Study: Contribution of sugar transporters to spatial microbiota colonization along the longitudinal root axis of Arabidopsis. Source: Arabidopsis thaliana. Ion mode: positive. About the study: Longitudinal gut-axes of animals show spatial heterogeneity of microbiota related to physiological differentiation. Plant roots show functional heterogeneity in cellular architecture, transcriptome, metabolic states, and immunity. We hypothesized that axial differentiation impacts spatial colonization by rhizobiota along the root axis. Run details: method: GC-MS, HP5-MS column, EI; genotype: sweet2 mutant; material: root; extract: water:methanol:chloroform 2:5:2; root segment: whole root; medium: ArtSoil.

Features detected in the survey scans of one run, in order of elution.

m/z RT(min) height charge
229.1 21.12 2.5e3 -
325.2 21.12 2.4e3 -
231.1 21.12 2.3e3 -
497.4 21.12 2.1e3 1
185.1 21.12 1.8e3 -
228.1 21.12 1.8e3 -
266.1 21.12 1.8e3 -
154.1 21.12 1.7e3 -
68.0 21.19 1.8e3 -
116.0 21.19 2.2e3 -
408.1 21.19 2.0e3 1
230.0 21.19 1.9e3 -
201.1 21.19 1.5e4 1
341.2 21.19 1.4e4 1
111.1 21.19 1.0e4 -
83.1 21.19 9.1e3 -
247.1 21.19 8.4e3 -
213.1 21.19 8.2e3 1
145.0 21.19 7.6e3 -
159.0 21.19 6.4e3 1
95.1 21.19 6.2e3 -
70.1 21.19 5.9e3 -
98.1 21.19 5.8e3 -
246.1 21.19 5.3e3 -
169.1 21.19 5.2e3 -
139.1 21.19 5.1e3 -
231.1 21.19 4.7e3 -
143.0 21.19 4.7e3 -
84.1 21.19 4.1e3 -
172.0 21.19 3.9e3 -
228.1 21.19 3.8e3 -
91.0 21.19 3.7e3 -
173.1 21.19 3.7e3 -
215.1 21.19 3.7e3 1
82.1 21.19 3.4e3 -
123.1 21.19 3.1e3 -
171.0 21.19 2.9e3 -
130.0 21.19 2.7e3 -
154.1 21.19 2.6e3 -
138.1 21.19 2.2e3 -
146.0 21.19 1.9e3 -
128.1 21.19 1.7e3 -
131.0 21.20 1.1e4 -
357.3 21.20 1.0e4 1
129.1 21.20 9.9e3 -
117.0 21.20 9.3e3 1
71.1 21.20 9.1e3 -
97.1 21.20 8.5e3 -
113.1 21.20 4.7e3 -
229.1 21.20 4.6e3 -
109.1 21.20 4.1e3 -
170.1 21.20 3.5e3 -
67.0 21.20 3.2e3 -
266.2 21.20 2.3e3 -
72.1 21.20 2.3e3 -
257.1 21.20 2.2e3 -
210.0 21.20 1.9e3 -
85.1 21.20 6.1e3 1
157.0 21.20 3.8e3 -
99.1 21.20 3.7e3 -
497.4 21.20 2.8e3 1
356.2 21.20 1.9e3 -
325.2 21.20 3.6e3 -
248.1 21.20 1.7e3 -
125.0 21.21 2.6e3 -
132.0 21.21 5.3e3 -
110.1 21.21 2.1e3 -
185.1 21.21 9.2e3 1
112.1 21.21 4.6e3 -
81.0 21.21 4.0e3 -
156.0 21.22 4.6e3 -
324.2 21.22 3.7e3 -
395.3 21.22 2.7e3 1
414.3 21.22 2.7e3 -
249.1 21.22 2.4e3 -
137.1 21.22 2.2e3 -
232.0 21.28 2.4e3 -
332.1 21.34 2.2e3 -
155.0 21.39 2.1e3 -
305.1 21.40 2.8e3 -
357.1 21.40 2.6e3 -
89.0 21.40 2.3e3 -
257.0 21.40 1.9e3 -
103.0 21.40 1.0e4 -
129.0 21.40 9.9e3 -
179.0 21.40 9.2e3 1
119.0 21.40 6.0e3 -
137.0 21.40 4.8e3 -
189.0 21.40 4.8e3 -
219.1 21.40 4.7e3 -
233.1 21.40 4.5e3 1
159.0 21.40 3.5e3 1
169.0 21.40 3.3e3 -
173.0 21.40 3.3e3 1
332.1 21.40 2.6e3 -
231.1 21.40 2.5e3 -
229.1 21.40 2.5e3 -
263.0 21.40 2.5e3 1
259.0 21.40 2.4e3 1
138.0 21.40 2.2e3 -
271.1 21.40 2.2e3 1
333.1 21.40 2.1e3 -
93.0 21.40 2.0e3 -
107.0 21.40 1.8e3 -
218.1 21.40 8.9e3 -
331.1 21.40 6.7e3 -
319.1 21.40 4.8e3 -
361.1 21.40 4.6e3 1
243.1 21.40 3.1e3 1
203.1 21.40 2.6e3 -
139.0 21.40 2.3e3 -
320.1 21.40 2.2e3 -
220.1 21.41 2.9e3 -
157.0 21.41 2.7e3 -
267.9 21.46 1.8e3 -
295.1 21.47 1.1e4 1
341.0 21.47 9.4e3 1
504.1 21.47 4.6e3 -
265.0 21.47 3.1e3 -
343.0 21.47 2.9e3 -
339.0 21.47 1.8e3 -
401.9 21.47 1.7e3 -
503.1 21.47 8.0e3 -
267.0 21.47 5.4e3 -
369.1 21.47 5.1e3 1
415.0 21.47 3.7e3 1
401.0 21.47 3.7e3 -
505.1 21.47 3.4e3 1
325.0 21.47 2.5e3 1
279.0 21.47 2.0e3 -
297.1 21.61 4.4e3 1
361.1 21.61 3.6e3 -
189.0 21.61 4.4e3 -
105.0 21.61 4.0e3 -
169.0 21.61 3.1e3 -
103.0 21.61 8.7e3 -
239.1 21.61 5.5e3 1
357.1 21.61 5.4e3 1
137.0 21.61 4.8e3 -
319.1 21.61 4.5e3 -
243.1 21.61 2.8e3 -
159.0 21.61 2.7e3 -
203.1 21.61 2.6e3 -
233.1 21.61 2.4e3 -
220.0 21.61 2.1e3 -
271.0 21.61 2.0e3 -
139.1 21.61 1.7e3 -
218.1 21.62 9.6e3 -
219.1 21.62 5.1e3 -
257.1 21.62 2.7e3 1
143.0 21.62 2.3e3 -
197.1 21.62 3.3e3 1
231.0 21.62 2.8e3 -
306.1 21.62 1.8e3 -
129.0 21.62 1.1e4 -
289.1 21.62 3.7e3 -
230.1 21.62 2.9e3 -
320.1 21.62 1.9e3 -
171.0 21.62 1.9e3 1
305.1 21.63 4.6e3 -
291.1 21.63 1.7e3 -
318.1 21.63 6.1e3 -
433.2 21.63 4.4e3 1
293.1 21.63 2.3e3 -
239.0 21.94 2.0e3 -
87.0 21.94 1.9e3 -
117.0 21.95 1.5e4 1
232.1 21.95 1.3e4 -
229.1 21.95 1.2e4 -
231.1 21.95 1.1e4 -
143.0 21.95 6.8e3 1
230.1 21.95 5.4e3 -
119.0 21.95 5.3e3 -
101.0 21.95 4.9e3 -
161.0 21.95 4.7e3 -
241.1 21.95 4.5e3 -
89.0 21.95 4.1e3 -
116.0 21.95 3.8e3 -
145.0 21.95 3.7e3 -
251.1 21.95 3.4e3 -
134.0 21.95 3.3e3 -
223.1 21.95 3.3e3 -
190.0 21.95 3.1e3 -
132.0 21.95 3.0e3 -
215.0 21.95 2.8e3 -
141.1 21.95 2.6e3 -
153.0 21.95 2.3e3 -
201.0 21.95 2.3e3 -
139.0 21.95 2.2e3 -
242.1 21.95 1.9e3 -
131.0 21.95 1.6e4 -
331.1 21.95 1.5e4 -
189.0 21.95 1.2e4 -
157.1 21.95 1.0e4 1
293.1 21.95 9.8e3 -
235.1 21.95 9.0e3 -
192.0 21.95 8.8e3 -
294.1 21.95 8.5e3 -
305.1 21.95 8.2e3 1
203.0 21.95 7.7e3 -
236.1 21.95 7.4e3 -
155.0 21.95 7.3e3 -
332.1 21.95 5.9e3 -
252.1 21.95 5.4e3 -
257.1 21.95 5.3e3 1
233.1 21.95 5.2e3 -
333.1 21.95 4.5e3 1
237.1 21.95 4.4e3 -
115.0 21.95 4.4e3 -
291.1 21.95 4.3e3 1
113.1 21.95 3.8e3 -
295.1 21.95 3.6e3 -
247.1 21.95 3.5e3 1
317.1 21.95 3.4e3 -
345.1 21.95 3.4e3 -
162.0 21.95 3.4e3 -
183.0 21.95 3.2e3 1
109.0 21.95 3.2e3 -
156.0 21.95 2.9e3 -
187.0 21.95 2.8e3 -
227.1 21.95 2.8e3 -
289.1 21.95 2.7e3 -
175.0 21.95 2.6e3 -
391.2 21.95 2.5e3 1
199.0 21.95 2.4e3 -
301.1 21.95 2.4e3 -
304.1 21.95 2.3e3 -
346.1 21.95 2.2e3 -
181.0 21.95 2.2e3 -
102.0 21.95 1.9e3 -
347.1 21.95 1.8e3 1
128.0 21.95 1.8e3 -
163.0 21.95 4.4e3 -
259.1 21.95 3.7e3 -
234.1 21.95 3.4e3 -
323.1 21.95 3.0e3 -
151.0 21.95 2.0e3 -
210.0 21.96 2.3e3 -
125.0 21.96 2.2e3 -
265.0 21.99 4.2e3 -
293.1 21.99 3.2e3 -
434.2 21.99 2.5e3 -
230.1 21.99 6.0e3 -
318.1 21.99 5.5e3 -
433.2 21.99 5.2e3 -
320.1 22.00 2.1e3 -
206.1 22.05 1.7e3 -
245.0 22.14 1.8e3 -
271.1 22.14 3.8e3 1
354.2 22.15 1.5e4 -
361.2 22.15 1.0e4 1
243.1 22.15 4.1e3 -
339.1 22.15 3.3e3 1
206.0 22.15 2.2e3 -
282.0 22.15 1.1e4 -
503.2 22.15 7.1e3 1
267.0 22.15 6.8e3 -
431.1 22.15 6.7e3 1
283.0 22.15 6.6e3 1
450.2 22.15 3.9e3 1
505.1 22.15 3.1e3 1
325.0 22.15 2.7e3 -
279.0 22.15 2.6e3 -
319.1 22.15 2.0e3 -
371.1 22.15 1.8e3 -
295.1 22.15 1.2e4 1
341.0 22.15 1.0e4 1
369.1 22.15 5.0e3 -
370.1 22.15 2.2e3 -
415.0 22.16 3.7e3 1
401.0 22.16 3.1e3 -
235.0 22.16 2.0e3 -
315.1 22.19 7.1e3 1
169.0 22.19 6.1e3 -
230.1 22.19 4.3e3 -
299.0 22.19 4.0e3 1
258.1 22.19 3.0e3 -
231.1 22.19 2.0e3 -
315.1 22.39 2.2e3 -
455.4 22.54 3.5e3 1
190.0 22.67 1.7e3 -
119.0 22.68 6.0e3 -
134.0 22.68 4.7e3 -
227.0 22.70 2.3e3 1
319.1 22.74 2.1e3 -
264.0 22.75 6.5e3 -
169.0 22.75 4.5e3 -
361.2 22.75 1.2e4 1
129.0 22.75 6.7e3 -
243.1 22.75 4.3e3 1
450.2 22.75 2.5e3 -
305.1 22.75 2.4e3 -
234.0 22.75 1.8e3 -
271.1 22.75 4.0e3 1
232.1 22.75 3.2e3 -
245.1 22.75 1.9e3 -
206.0 22.75 1.9e3 -
203.0 22.76 2.1e3 -
211.0 22.86 2.1e3 -
223.0 22.87 3.3e3 -
401.0 22.87 2.4e3 1
295.1 22.88 7.1e3 1
222.0 22.88 5.3e3 -
431.1 22.88 4.4e3 1
504.1 22.88 2.4e3 -
429.1 22.88 1.4e4 1
503.1 22.88 4.3e3 -
299.0 22.88 3.6e3 -
369.1 22.88 3.3e3 -
415.0 22.88 2.5e3 1
267.9 22.88 2.1e3 -
487.2 23.04 6.8e3 1
323.1 23.06 2.2e3 -
297.1 23.21 1.0e4 1
232.1 23.21 6.2e3 -
231.0 23.21 2.0e3 -
233.0 23.22 1.8e3 -
81.0 23.32 6.1e3 -
119.0 23.32 6.0e3 -
107.0 23.32 5.5e3 -
105.0 23.32 5.2e3 -
130.0 23.32 4.8e3 -
143.0 23.32 4.1e3 -
203.1 23.32 3.1e3 -
120.0 23.32 3.0e3 -
146.1 23.32 2.6e3 -
155.0 23.32 2.5e3 -
95.1 23.32 7.2e3 -
367.3 23.32 7.0e3 1
121.1 23.32 6.5e3 -
145.1 23.32 6.4e3 -
109.1 23.32 5.2e3 -
163.1 23.32 4.7e3 -
93.1 23.32 4.4e3 -
157.0 23.32 2.8e3 -
215.1 23.32 2.6e3 -
382.4 23.33 1.6e4 1
472.4 23.33 7.1e3 1
255.1 23.33 6.3e3 1
342.3 23.33 5.2e3 -
159.1 23.33 4.7e3 -
161.1 23.33 4.6e3 -
213.1 23.33 3.5e3 -
261.2 23.33 3.4e3 -
123.1 23.33 3.3e3 -
160.1 23.33 3.2e3 -
173.1 23.33 3.0e3 -
137.1 23.33 2.7e3 -
457.4 23.33 2.4e3 1
175.1 23.33 2.3e3 -
122.0 23.33 1.7e3 -
315.1 23.33 2.2e3 -
201.0 23.33 1.9e3 -
71.1 23.51 6.0e3 -
67.0 23.51 5.9e3 -
82.0 23.51 3.2e3 -
229.1 23.51 2.4e3 -
203.1 23.51 2.0e3 -
145.1 23.52 1.0e4 -
95.1 23.52 9.7e3 -
139.1 23.52 7.7e3 -
379.3 23.52 7.4e3 -
161.1 23.52 6.8e3 1
143.1 23.52 6.8e3 -
157.1 23.52 5.6e3 -
254.1 23.52 4.5e3 -
158.0 23.52 3.9e3 -
197.0 23.52 3.6e3 -
160.1 23.52 3.4e3 -
171.1 23.52 3.2e3 -
144.0 23.52 2.4e3 -
345.2 23.52 2.0e3 -
92.0 23.52 1.8e3 -
69.1 23.52 1.6e4 -
81.1 23.52 1.4e4 -
159.1 23.52 1.2e4 -
119.1 23.52 1.1e4 -
97.1 23.52 1.0e4 -
131.0 23.52 9.6e3 -
105.1 23.52 8.9e3 -
351.3 23.52 8.2e3 1
93.1 23.52 8.1e3 -
213.1 23.52 7.7e3 -
91.0 23.52 7.3e3 -
121.1 23.52 7.1e3 -
109.1 23.52 6.4e3 -
343.2 23.52 5.7e3 -
130.0 23.52 5.5e3 -
354.3 23.52 5.4e3 -
173.1 23.52 5.3e3 -
120.1 23.52 4.9e3 -
123.1 23.52 4.7e3 -
271.2 23.52 4.0e3 -
372.2 23.52 3.7e3 1
189.1 23.52 3.6e3 -
155.0 23.52 3.4e3 -
132.0 23.52 3.4e3 -
239.1 23.52 3.3e3 -
169.0 23.52 3.3e3 -
187.1 23.52 3.3e3 -
